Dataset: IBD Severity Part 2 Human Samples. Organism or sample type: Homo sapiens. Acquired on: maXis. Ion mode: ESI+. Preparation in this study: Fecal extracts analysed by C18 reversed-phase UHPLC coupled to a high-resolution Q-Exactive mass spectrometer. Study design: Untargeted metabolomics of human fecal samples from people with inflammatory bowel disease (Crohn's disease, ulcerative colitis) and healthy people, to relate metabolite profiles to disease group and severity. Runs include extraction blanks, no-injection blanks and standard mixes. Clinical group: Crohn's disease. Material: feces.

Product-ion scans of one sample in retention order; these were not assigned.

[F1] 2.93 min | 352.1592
(86.0979,17%)
(103.0557,7%)
(110.0734,15%)
(118.0648,5%)
(120.0819,100%)
(121.0844,7%)
(129.1033,5%)
(131.0501,5%)
(149.0597,5%)
(166.0447,5%)
(166.0870,9%)
(167.0882,9%)
(189.0407,4%)
(189.1017,6%)
(229.9160,5%)
(234.1379,5%)
(235.1073,17%)
(281.1139,7%)

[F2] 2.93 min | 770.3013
(116.0708,30%)
(120.0820,41%)
(217.0807,52%)
(288.0862,36%)
(310.1268,33%)
(336.1562,38%)
(389.1291,70%)
(407.1400,100%)
(435.1435,28%)
(479.1771,33%)
(518.1991,26%)
(536.2020,40%)
(554.2161,31%)
(555.2038,42%)
(633.2151,32%)
(651.2321,39%)
(652.2136,26%)
(752.2689,27%)

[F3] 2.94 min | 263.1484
(70.0678,10%)
(84.9575,6%)
(86.0987,5%)
(103.0566,15%)
(115.0545,7%)
(116.0723,23%)
(118.0670,20%)
(120.0819,100%)
(130.0646,5%)
(132.0819,18%)
(143.0764,7%)
(144.0789,14%)
(146.0089,6%)
(146.0606,27%)
(159.0386,5%)
(159.0944,9%)
(170.0609,16%)
(188.0715,15%)

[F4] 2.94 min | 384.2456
(70.0665,8%)
(86.0966,32%)
(95.0613,11%)
(110.0723,75%)
(112.0896,9%)
(117.0665,18%)
(120.0821,10%)
(127.0506,18%)
(156.0780,100%)
(157.0814,16%)
(172.0723,11%)
(221.1269,12%)
(227.1082,18%)
(237.1395,8%)
(244.1659,21%)
(255.1439,13%)
(287.1490,14%)
(341.2193,32%)

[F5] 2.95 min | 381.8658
(70.0654,23%)
(72.0830,22%)
(86.0968,51%)
(87.0561,12%)
(110.0718,91%)
(111.0768,11%)
(117.0662,19%)
(120.0828,21%)
(129.1053,14%)
(145.0606,16%)
(156.0770,100%)
(157.0800,11%)
(158.0956,10%)
(227.1037,14%)
(244.1666,29%)
(255.1466,10%)
(273.1296,9%)
(341.2158,26%)

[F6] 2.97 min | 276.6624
(84.0447,27%)
(84.0820,32%)
(84.9630,10%)
(85.0853,7%)
(86.0978,31%)
(107.0497,9%)
(110.0704,7%)
(111.0940,8%)
(119.0487,16%)
(120.0787,7%)
(129.1038,100%)
(132.1029,10%)
(136.0772,62%)
(137.0824,10%)
(146.0609,13%)
(188.0711,79%)
(189.0750,8%)
(222.1253,13%)

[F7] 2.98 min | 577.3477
(116.0693,6%)
(141.1026,26%)
(169.0976,38%)
(213.1240,100%)
(214.1293,12%)
(215.1403,8%)
(216.0746,8%)
(223.1082,6%)
(231.0976,6%)
(245.1125,8%)
(266.1489,52%)
(267.1542,12%)
(294.1814,22%)
(337.2267,13%)
(365.2213,41%)
(366.2242,8%)
(444.0266,6%)
(506.2952,12%)

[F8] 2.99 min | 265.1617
(70.0658,22%)
(72.0817,19%)
(83.0614,9%)
(84.0454,44%)
(91.0551,38%)
(103.0548,54%)
(116.0709,17%)
(120.0810,100%)
(121.0660,5%)
(121.0845,10%)
(130.0494,25%)
(131.0541,7%)
(132.0793,6%)
(146.0658,7%)
(147.0895,6%)
(158.0582,10%)
(176.0822,6%)
(177.0520,6%)

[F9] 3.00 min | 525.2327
(86.0976,10%)
(120.0821,11%)
(132.1020,7%)
(136.0764,100%)
(137.0802,9%)
(166.0870,12%)
(173.0577,18%)
(183.1103,8%)
(187.0712,8%)
(199.0711,7%)
(201.1246,45%)
(229.1199,13%)
(235.1100,9%)
(262.0745,9%)
(279.0988,35%)
(281.1156,20%)
(362.1566,7%)
(394.1250,6%)

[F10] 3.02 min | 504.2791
(72.0822,9%)
(86.0971,53%)
(116.0703,16%)
(126.0559,9%)
(129.1039,14%)
(173.1291,100%)
(174.1312,10%)
(201.1254,54%)
(215.1375,14%)
(217.1212,12%)
(229.1205,17%)
(240.1335,11%)
(241.1196,9%)
(258.1428,9%)
(272.1606,9%)
(286.1382,9%)
(316.1517,34%)
(387.1942,18%)

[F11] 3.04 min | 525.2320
(86.0979,11%)
(88.0400,5%)
(132.1014,7%)
(136.0763,100%)
(137.0775,8%)
(158.0447,8%)
(166.0868,5%)
(173.0560,14%)
(185.0572,10%)
(201.1231,6%)
(203.0671,8%)
(231.0621,15%)
(247.1336,4%)
(262.0712,8%)
(279.0936,5%)
(281.1143,8%)
(362.1524,6%)
(394.1244,9%)

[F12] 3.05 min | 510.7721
(70.0666,5%)
(72.0820,7%)
(74.0607,7%)
(86.0967,11%)
(116.0697,9%)
(120.0654,6%)
(136.0797,6%)
(166.0828,7%)
(213.1187,6%)
(228.1347,11%)
(230.1156,100%)
(231.0574,5%)
(231.1130,24%)
(239.1148,7%)
(274.1006,10%)
(281.1098,7%)
(319.6845,5%)
(482.1987,28%)

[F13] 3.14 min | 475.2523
(70.0285,10%)
(86.0973,100%)
(88.0401,12%)
(132.1025,26%)
(158.0447,16%)
(185.0561,46%)
(201.1246,61%)
(203.0667,11%)
(229.1195,24%)
(231.0616,61%)
(247.1292,90%)
(248.1364,11%)
(249.0725,19%)
(298.1410,27%)
(316.1512,26%)
(326.1363,15%)
(344.1457,15%)
(362.1558,56%)

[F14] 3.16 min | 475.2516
(86.0970,100%)
(87.1005,10%)
(88.0401,12%)
(130.0490,13%)
(132.1030,20%)
(158.0462,18%)
(183.1133,17%)
(185.0563,20%)
(201.1238,51%)
(229.1227,13%)
(231.0624,40%)
(247.1290,62%)
(248.1300,9%)
(249.0740,10%)
(298.1386,18%)
(316.1544,15%)
(344.1420,14%)
(362.1558,36%)

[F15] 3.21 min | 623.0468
(289.9469,5%)
(331.9529,10%)
(351.9617,6%)
(393.9715,21%)
(413.9760,9%)
(415.9737,11%)
(455.9880,17%)
(457.9824,5%)
(475.9938,20%)
(477.9901,38%)
(540.0072,100%)
(541.0078,11%)
(558.0167,30%)

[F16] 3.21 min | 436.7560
(70.0669,17%)
(86.0970,100%)
(87.1023,15%)
(143.1189,38%)
(145.0611,21%)
(159.0918,16%)
(185.0977,13%)
(205.0984,14%)
(215.1377,24%)
(229.1591,41%)
(230.1525,23%)
(231.0986,18%)
(259.1493,16%)
(269.1270,15%)
(359.1914,26%)
(368.2273,21%)
(385.2624,35%)
(387.1947,30%)

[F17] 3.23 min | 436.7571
(86.0972,100%)
(136.0739,23%)
(143.1198,44%)
(155.0815,14%)
(159.0920,21%)
(185.1655,19%)
(203.1056,15%)
(215.1390,23%)
(223.1078,18%)
(227.0998,15%)
(229.1553,40%)
(231.0988,19%)
(238.1269,15%)
(320.1247,26%)
(329.1842,28%)
(359.1942,15%)
(385.2601,22%)
(387.2011,20%)

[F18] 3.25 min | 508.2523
(84.0477,7%)
(86.0961,27%)
(120.0818,100%)
(130.0555,6%)
(177.1023,19%)
(178.1061,5%)
(183.1113,6%)
(187.1116,9%)
(201.1268,15%)
(223.1056,31%)
(224.1103,11%)
(229.1178,6%)
(274.1156,15%)
(284.1640,12%)
(292.1360,8%)
(320.1318,6%)
(387.2000,10%)
(405.2155,6%)

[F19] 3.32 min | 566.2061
(130.0631,12%)
(132.0799,29%)
(150.0595,25%)
(159.0931,100%)
(160.0969,20%)
(170.0611,46%)
(171.0694,10%)
(187.0884,11%)
(190.0709,9%)
(214.0995,9%)
(231.0627,25%)
(257.0941,9%)
(285.0876,50%)
(286.0873,11%)
(380.1130,16%)
(400.1141,34%)
(418.1241,8%)
(549.1689,10%)

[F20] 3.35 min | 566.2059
(70.0665,16%)
(86.0975,12%)
(104.0542,11%)
(130.0672,20%)
(132.0821,20%)
(150.0582,25%)
(159.0922,100%)
(160.0957,11%)
(170.0616,39%)
(185.0560,20%)
(187.0876,14%)
(217.0813,17%)
(231.0623,12%)
(285.0865,53%)
(298.1396,11%)
(339.0833,10%)
(380.1175,9%)
(400.1133,29%)

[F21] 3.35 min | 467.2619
(70.0649,11%)
(86.0968,22%)
(110.0729,9%)
(120.0811,58%)
(148.0511,30%)
(148.0876,13%)
(169.0625,10%)
(176.0823,100%)
(176.1089,35%)
(186.0918,11%)
(187.1442,13%)
(219.1349,15%)
(221.1290,26%)
(231.1137,21%)
(249.1264,10%)
(388.1531,51%)
(389.1544,12%)
(390.1472,9%)

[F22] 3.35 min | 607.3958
(86.0973,9%)
(169.1349,26%)
(173.1303,26%)
(189.0887,14%)
(197.1292,58%)
(198.1341,13%)
(201.1241,31%)
(213.1244,100%)
(215.1438,12%)
(233.1504,13%)
(284.1614,11%)
(288.1573,11%)
(296.1978,84%)
(297.2005,12%)
(367.2737,21%)
(371.1966,10%)
(395.2666,33%)
(458.2227,11%)

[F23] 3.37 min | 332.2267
(60.0455,5%)
(69.0707,10%)
(86.0970,100%)
(87.1010,8%)
(102.0559,5%)
(103.0536,5%)
(105.0650,9%)
(110.0717,6%)
(120.0823,11%)
(121.0670,5%)
(128.1092,27%)
(129.1099,5%)
(132.1059,5%)
(133.0786,5%)
(173.1274,34%)
(174.1343,7%)
(216.0337,5%)
(260.0597,5%)

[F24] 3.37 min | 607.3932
(86.0977,9%)
(116.0709,12%)
(169.1329,28%)
(173.1298,61%)
(189.0859,20%)
(197.1295,66%)
(198.1299,10%)
(201.1244,20%)
(202.1308,10%)
(213.1256,100%)
(214.1305,15%)
(215.1419,11%)
(233.1520,17%)
(258.1104,15%)
(270.1444,11%)
(288.1552,12%)
(296.1977,69%)
(395.2633,26%)

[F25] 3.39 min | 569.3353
(159.0900,15%)
(175.1197,9%)
(184.0704,12%)
(201.0968,18%)
(212.0669,23%)
(229.0943,100%)
(230.0994,24%)
(265.0888,13%)
(272.1732,24%)
(302.1162,10%)
(311.1344,22%)
(328.1603,71%)
(380.1109,17%)
(396.2320,12%)
(441.2432,14%)
(549.1647,16%)
(560.8133,15%)
(566.1887,19%)

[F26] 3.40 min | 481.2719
(70.0636,50%)
(86.0966,100%)
(141.0648,48%)
(157.0198,40%)
(194.1205,41%)
(223.1510,59%)
(301.1379,46%)
(339.0660,52%)
(408.0543,54%)

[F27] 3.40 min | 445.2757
(86.0965,29%)
(110.0737,4%)
(120.0831,12%)
(128.0722,4%)
(138.0541,4%)
(142.0882,16%)
(169.0961,5%)
(170.0811,5%)
(185.1649,5%)
(187.1081,100%)
(188.1112,10%)
(189.1131,5%)
(213.1594,4%)
(215.1052,25%)
(216.1034,4%)
(231.1732,18%)
(245.1260,5%)
(347.2430,4%)

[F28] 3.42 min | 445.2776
(70.0667,5%)
(72.0817,29%)
(82.0668,3%)
(84.0463,8%)
(86.0970,51%)
(87.1043,5%)
(116.0729,7%)
(127.0866,12%)
(139.0389,7%)
(142.0872,26%)
(169.1018,4%)
(170.0771,4%)
(187.1091,100%)
(188.1122,12%)
(215.1042,21%)
(231.1663,8%)
(330.1935,4%)
(432.1639,4%)

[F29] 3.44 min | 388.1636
(78.0342,4%)
(96.0449,2%)
(133.0780,8%)
(148.0513,78%)
(148.0876,19%)
(149.0538,7%)
(176.0829,100%)
(177.0859,8%)

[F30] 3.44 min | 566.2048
(86.1008,12%)
(120.0817,15%)
(130.0654,21%)
(132.0819,14%)
(159.0920,100%)
(170.0621,36%)
(217.0799,15%)
(265.0830,14%)
(268.0941,14%)
(285.0860,23%)
(302.1154,15%)
(359.1072,13%)
(379.0848,30%)
(380.0843,14%)
(409.0915,23%)
(427.0995,17%)
(475.1084,16%)
(549.1587,17%)
